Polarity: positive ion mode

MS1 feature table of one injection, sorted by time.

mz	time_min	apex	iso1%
513.519	17.37	1.3e1	-
170.099	17.37	1.1e1	-
645.611	17.38	3.8e1	-
619.596	17.38	3.7e1	-
589.551	17.38	3.7e1	-
600.538	17.38	3.3e1	-
625.629	17.38	2.9e1	-
514.525	17.38	1.3e1	-
259.152	17.38	1.2e1	-
637.645	17.39	3.7e1	-
146.982	17.39	3.5e1	-
560.526	17.39	3.4e1	-
546.493	17.39	2.7e1	-
584.498	17.39	1.9e1	-
229.141	17.39	1.7e1	-
555.456	17.39	1.4e1	-
513.532	17.39	1.3e1	-
684.646	17.39	2.8e1	-
559.492	17.39	2.5e1	-
355.285	17.39	2.4e1	-
522.496	17.40	3.5e1	-
534.499	17.40	3.4e1	-
627.566	17.40	3.3e1	-
102.094	17.40	2.2e1	-
661.648	17.41	3.8e1	-
495.476	17.41	1.5e1	-
796.725	17.41	1.3e1	-
691.682	17.42	3.1e1	-
705.704	17.42	3.0e1	-
697.651	17.42	2.4e1	-
752.682	17.42	1.8e1	-
466.442	17.42	1.5e1	-
739.702	17.42	1.2e1	-
463.403	17.42	1.0e1	-
362.921	17.42	7.1e0	-
676.661	17.44	4.1e1	-
158.968	17.44	3.0e1	-
558.506	17.44	2.2e1	-
111.021	17.44	7.1e0	-
631.582	17.45	3.7e1	-
273.175	17.45	3.7e1	-
553.544	17.45	3.6e1	-
659.624	17.45	3.3e1	-
217.112	17.45	2.8e1	-
572.494	17.45	1.9e1	-
692.676	17.46	3.9e1	-
706.681	17.46	3.3e1	-
560.517	17.46	2.9e1	-
497.496	17.46	1.3e1	-
575.513	17.47	3.7e1	-
226.961	17.47	3.4e1	-
720.696	17.47	2.9e1	-
613.542	17.47	2.8e1	-
544.483	17.47	2.0e1	-
530.464	17.47	1.7e1	-
616.586	17.48	4.4e1	-
633.603	17.48	4.1e1	-
665.666	17.48	3.8e1	-
567.563	17.48	3.6e1	-
124.092	17.48	1.3e1	-
664.659	17.49	4.3e1	-
661.630	17.49	3.7e1	-
603.554	17.49	3.6e1	-
637.633	17.49	3.5e1	-
577.536	17.49	3.5e1	-
539.526	17.49	3.1e1	-
520.492	17.49	2.1e1	-
496.480	17.49	1.9e1	-
489.407	17.49	1.1e1	-
512.515	17.50	3.2e1	-
102.096	17.50	2.3e1	-
171.158	17.50	1.3e1	-
315.186	17.50	8.1e0	-
563.528	17.50	4.4e1	-
686.653	17.50	4.1e1	-
577.549	17.50	4.0e1	-
680.680	17.50	3.9e1	-
601.529	17.50	3.6e1	-
559.506	17.50	2.8e1	-
698.660	17.50	2.7e1	-
546.501	17.50	2.6e1	-
737.746	17.50	1.1e1	-
182.195	17.51	3.8e1	-
682.649	17.51	3.2e1	-
482.464	17.51	2.6e1	-
570.480	17.51	2.1e1	-
491.439	17.51	1.3e1	-
710.678	17.52	2.4e1	-
574.535	17.53	3.1e1	-
492.448	17.53	1.7e1	-
527.534	17.53	1.2e1	-
478.445	17.53	1.0e1	-
672.619	17.54	3.9e1	-
772.718	17.54	1.8e1	-
514.525	17.54	1.4e1	-
509.470	17.55	2.4e1	-
541.553	17.55	2.1e1	-
484.487	17.55	1.6e1	-
506.451	17.55	1.3e1	-
530.461	17.55	1.3e1	-
391.294	17.55	1.2e1	-
586.528	17.56	3.1e1	-
625.640	17.56	2.4e1	-
339.352	17.56	2.3e1	-
487.373	17.56	1.9e1	-
521.501	17.56	1.7e1	-
545.483	17.56	1.6e1	-
443.332	17.56	1.5e1	-
149.935	17.56	1.0e1	-
673.632	17.56	3.6e1	-
510.487	17.56	2.8e1	-
547.507	17.56	2.8e1	-
677.675	17.56	2.5e1	-
443.343	17.56	2.1e1	-
399.311	17.56	1.6e1	-
577.555	17.57	3.2e1	-
129.990	17.57	2.9e1	-
712.658	17.58	2.5e1	-
157.086	17.58	1.0e1	-
167.160	17.59	1.7e1	-
145.990	17.60	3.6e1	-
696.630	17.60	3.3e1	-
704.693	17.60	3.0e1	-
642.586	17.60	3.0e1	-
572.524	17.60	2.7e1	-
611.636	17.60	2.6e1	-
671.623	17.60	2.4e1	-
520.479	17.60	2.2e1	-
128.147	17.60	2.0e1	-
730.694	17.61	3.0e1	-
570.595	17.61	2.3e1	-
701.689	17.61	1.4e1	-
628.576	17.61	3.2e1	-
548.509	17.61	2.9e1	-
753.669	17.61	1.0e1	-
401.943	17.62	3.0e1	-
802.774	17.62	3.0e1	-
413.265	17.62	2.6e1	-
525.507	17.63	2.3e1	-
141.141	17.63	2.0e1	-
702.867	17.64	3.8e1	-
682.630	17.64	3.4e1	-
710.670	17.64	3.3e1	-
695.621	17.64	2.7e1	-
748.726	17.64	2.5e1	-
666.815	17.64	2.5e1	-
974.789	17.64	2.2e1	-
649.638	17.65	4.1e1	-
724.688	17.65	3.4e1	-
586.534	17.65	2.6e1	-
719.731	17.65	2.5e1	-
721.714	17.65	2.3e1	-
773.818	17.65	1.6e1	-
567.870	17.65	9.1e0	-
532.460	17.66	1.9e1	-
945.823	17.66	1.9e1	-
571.482	17.66	1.7e1	-
909.807	17.66	1.5e1	-
1006.766	17.66	1.4e1	-
550.522	17.67	4.4e1	-
600.556	17.67	3.1e1	-
537.922	17.67	2.4e1	-
754.713	17.67	2.2e1	-
102.093	17.67	1.6e1	-
508.956	17.67	1.4e1	-
129.989	17.67	3.1e1	-
744.703	17.67	3.1e1	-
711.676	17.67	3.1e1	-
508.487	17.67	2.9e1	-
627.559	17.67	2.8e1	-
641.574	17.67	2.5e1	-
605.907	17.67	2.4e1	-
658.624	17.68	4.3e1	-
656.593	17.68	3.7e1	-
712.664	17.68	2.8e1	-
751.726	17.68	2.0e1	-
406.327	17.68	1.8e1	-
809.834	17.68	1.8e1	-
593.583	17.69	4.3e1	-
553.553	17.69	3.4e1	-
609.452	17.69	3.2e1	-
517.439	17.69	2.3e1	-
215.132	17.69	2.2e1	-
877.803	17.69	1.4e1	-
657.587	17.70	4.0e1	-
587.511	17.70	3.9e1	-
602.558	17.70	3.8e1	-
548.517	17.70	3.7e1	-
413.274	17.70	2.5e1	-
530.849	17.70	1.9e1	-
217.109	17.70	1.8e1	-
452.406	17.70	1.5e1	-
672.628	17.71	3.8e1	-
700.661	17.71	3.5e1	-
614.550	17.71	3.2e1	-
508.475	17.71	2.5e1	-
493.458	17.72	1.5e1	-
870.749	17.72	1.4e1	-
704.689	17.72	4.3e1	-
684.621	17.72	3.4e1	-
546.500	17.72	2.7e1	-
572.500	17.72	2.4e1	-
584.616	17.72	2.2e1	-
484.486	17.72	1.8e1	-
561.507	17.73	4.3e1	-
589.546	17.73	4.1e1	-
575.535	17.73	3.8e1	-
670.627	17.73	3.7e1	-
129.992	17.73	3.2e1	-
551.527	17.73	2.9e1	-
699.633	17.73	2.8e1	-
710.666	17.73	2.7e1	-
506.455	17.73	1.4e1	-
505.443	17.74	1.2e1	-
760.708	17.75	2.4e1	-
655.597	17.76	3.6e1	-
522.505	17.76	3.6e1	-
532.487	17.76	2.6e1	-
764.697	17.76	1.8e1	-
273.170	17.77	3.9e1	-
588.542	17.77	3.7e1	-
643.584	17.77	3.7e1	-
573.509	17.77	2.6e1	-
555.569	17.77	2.2e1	-
443.331	17.77	1.9e1	-
570.477	17.77	1.8e1	-
549.516	17.78	3.4e1	-
534.500	17.78	3.4e1	-
754.695	17.78	1.6e1	-
659.619	17.78	4.2e1	-
523.493	17.78	3.0e1	-
697.640	17.78	2.8e1	-
511.501	17.78	1.7e1	-
663.657	17.79	4.3e1	-
562.535	17.79	4.2e1	-
102.034	17.82	3.9e1	-
109.969	17.82	3.9e1	-
107.965	17.82	3.6e1	-
539.708	17.82	2.8e1	-
195.996	17.83	2.2e1	-
125.965	17.83	4.1e1	-
446.719	17.84	2.5e1	-
163.994	17.85	2.6e1	-
146.979	17.85	1.6e1	-
159.972	17.86	3.4e1	-
425.774	17.87	3.6e1	-
122.973	17.87	1.3e1	-
488.741	17.87	1.2e1	-
124.961	17.88	2.2e1	-
217.867	17.88	2.0e1	-
214.892	17.88	1.8e1	-
359.810	17.88	1.6e1	-
102.094	17.88	1.2e1	-
489.724	17.89	1.2e1	-
272.895	17.89	2.5e1	-
127.969	17.90	1.7e1	-
420.790	17.91	4.1e1	-
185.992	17.91	3.9e1	-
113.016	17.91	1.4e1	-
140.963	17.92	2.8e1	-
109.024	17.92	1.7e1	-
126.966	17.93	2.6e1	-
153.954	17.93	1.6e1	-
110.522	17.94	3.6e1	-
435.729	17.94	1.1e1	-
102.013	17.94	8.1e0	-
242.895	17.94	3.1e1	-
133.931	17.94	9.6e0	-
520.714	17.94	7.1e0	-
223.998	17.95	1.7e1	-
301.899	17.96	3.2e1	-
270.889	17.96	2.6e1	-
146.982	17.96	2.1e1	-
714.582	17.96	1.2e1	-
278.893	17.96	7.9e0	-
138.997	17.97	2.6e1	-
131.976	17.97	1.9e1	-
294.858	17.97	1.2e1	-
125.474	17.97	1.0e1	-
244.881	17.98	2.4e1	-
238.378	17.98	1.8e1	-
391.288	17.98	6.1e0	-
117.943	17.99	2.5e1	-
409.790	17.99	2.1e1	-
111.520	17.99	8.3e0	-
112.020	18.00	2.9e1	-
127.971	18.00	1.4e1	-
509.721	18.00	1.4e1	-
247.877	18.00	1.6e1	-
217.862	18.00	1.5e1	-
103.959	18.00	8.8e0	-
263.873	18.01	3.9e1	-
144.985	18.01	2.9e1	-
552.622	18.01	5.1e0	-
256.900	18.02	2.7e1	-
568.633	18.02	7.1e0	-
131.973	18.03	1.5e1	-
599.633	18.04	7.1e0	-
274.336	18.04	4.1e0	-
136.463	18.05	1.5e1	-
102.508	18.05	5.1e0	-
133.931	18.05	4.6e0	-
223.920	18.05	4.1e0	-
318.796	18.05	2.8e1	-
260.866	18.05	2.0e1	-
141.005	18.05	1.5e1	-
213.886	18.05	1.1e1	-
121.963	18.05	4.1e0	-
288.895	18.06	1.9e1	-
100.507	18.06	1.4e1	-
230.904	18.07	2.1e1	-
100.014	18.07	6.1e0	-
101.968	18.07	5.1e0	-
302.907	18.08	1.2e1	-
334.885	18.08	1.0e1	-
465.700	18.08	5.1e0	-
131.934	18.09	1.7e1	-
129.968	18.09	8.2e0	-
176.972	18.09	7.6e0	-
124.965	18.09	6.1e0	-
509.718	18.10	2.6e1	-
117.934	18.10	1.3e1	-
410.786	18.10	1.1e1	-
275.895	18.11	3.4e1	-
288.887	18.11	1.5e1	-
305.905	18.12	2.5e1	-
112.023	18.12	1.9e1	-
361.798	18.12	1.6e1	-
185.922	18.12	1.1e1	-
193.930	18.12	1.0e1	-
254.858	18.12	9.5e0	-
124.964	18.12	7.3e0	-
318.801	18.13	3.3e1	-
171.998	18.13	2.5e1	-
129.952	18.13	6.1e0	-
115.970	18.14	3.9e1	-
131.978	18.14	1.9e1	-
102.094	18.14	1.3e1	-
213.892	18.14	1.0e1	-
140.962	18.15	2.3e1	-
242.885	18.15	1.2e1	-
507.733	18.15	8.1e0	-
117.939	18.16	2.3e1	-
218.873	18.16	1.8e1	-
552.688	18.16	8.7e0	-
225.899	18.16	8.1e0	-
127.974	18.16	6.1e0	-
127.462	18.16	6.1e0	-
139.019	18.16	5.1e0	-
143.966	18.16	4.2e1	-
263.874	18.17	3.1e1	-
112.959	18.17	1.9e1	-
117.966	18.17	1.1e1	-
581.636	18.18	6.2e0	-
410.804	18.19	1.1e1	-
138.980	18.19	9.1e0	-
185.919	18.19	7.1e0	-
112.964	18.21	2.4e1	-
247.878	18.21	2.0e1	-
223.913	18.21	5.1e0	-
185.988	18.21	3.4e1	-
112.020	18.21	1.5e1	-
131.939	18.21	1.5e1	-
183.988	18.21	1.0e1	-
107.960	18.21	9.1e0	-
193.925	18.22	1.8e1	-
125.969	18.23	9.1e0	-
103.958	18.24	8.1e0	-
100.015	18.24	5.1e0	-
186.959	18.25	4.3e1	-
145.935	18.25	2.6e1	-
131.932	18.27	9.1e0	-
113.889	18.27	3.0e0	-
108.964	18.27	8.1e0	-
262.862	18.28	1.4e1	-
100.513	18.28	1.3e1	-
135.949	18.28	6.1e0	-
127.968	18.28	4.1e0	-
114.972	18.31	3.2e1	-
193.928	18.31	1.7e1	-
277.865	18.31	6.1e0	-
267.906	18.31	4.1e0	-
143.962	18.32	3.8e1	-
102.095	18.32	1.4e1	-
156.973	18.32	1.1e1	-
241.890	18.32	2.1e1	-
281.853	18.32	4.1e0	-
107.956	18.33	8.1e0	-
511.710	18.33	3.0e0	-
185.983	18.35	2.4e1	-
157.968	18.35	4.1e0	-
250.850	18.35	3.6e0	-
141.005	18.36	7.1e0	-
145.936	18.37	2.7e1	-
144.980	18.37	1.3e1	-
112.960	18.38	1.5e1	-
363.793	18.38	2.1e1	-
101.969	18.38	9.1e0	-
156.016	18.38	8.1e0	-
172.003	18.38	8.1e0	-
